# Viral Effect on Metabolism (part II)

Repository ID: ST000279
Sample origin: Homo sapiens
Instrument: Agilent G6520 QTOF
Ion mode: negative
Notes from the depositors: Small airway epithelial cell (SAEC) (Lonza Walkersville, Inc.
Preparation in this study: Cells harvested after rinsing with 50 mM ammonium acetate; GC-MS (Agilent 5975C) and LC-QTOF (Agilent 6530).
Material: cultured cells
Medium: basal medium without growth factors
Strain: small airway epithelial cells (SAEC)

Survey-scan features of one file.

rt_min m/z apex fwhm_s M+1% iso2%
21.60 247.056 2.0e3 41 23 -
22.19 186.977 2.0e3 80 - -
22.19 450.315 1.9e3 41 - -
22.34 132.936 2.7e3 401 - -
22.40 233.925 2.3e3 17 - -
22.40 247.059 1.9e3 11 - -
22.57 247.057 2.1e3 27 - -
22.69 210.919 2.8e3 59 - -
22.74 256.235 1.8e3 10 - -
22.87 259.920 1.8e3 101 - -
22.97 198.955 1.8e3 191 - -
23.04 982.997 2.0e4 4 18 -
23.04 1033.987 9.9e3 4 22 -
23.04 1040.037 6.6e3 4 29 -
23.04 1176.237 4.3e3 4 44 -
23.04 955.973 4.2e3 4 - -
23.04 256.236 2.1e3 199 - -
23.22 249.022 1.8e3 102 - -
23.25 257.924 2.6e3 169 - -
23.25 186.976 2.2e3 81 - -
23.27 214.913 2.0e3 60 - -
23.35 116.962 3.8e3 397 - -
23.54 274.879 1.8e3 10 - -
23.74 398.862 1.9e3 74 - -
23.82 285.047 3.3e3 145 - -
23.87 398.862 2.3e3 169 - -
23.90 358.879 2.0e3 275 - -
23.97 247.057 2.7e3 81 - -
24.00 210.920 3.3e3 101 - -
24.09 440.871 2.7e3 269 - -
24.17 260.918 1.8e3 138 - -
24.24 288.909 1.8e3 30 - -
24.25 518.847 2.0e3 206 - -
24.25 198.954 1.8e3 55 - -
24.29 397.864 2.7e3 241 - -
24.32 247.055 2.2e3 7 - -
24.44 338.896 3.2e3 270 - -
24.44 214.914 2.1e3 121 - -
24.62 475.841 2.1e3 224 - -
24.77 249.021 2.1e3 13 - -
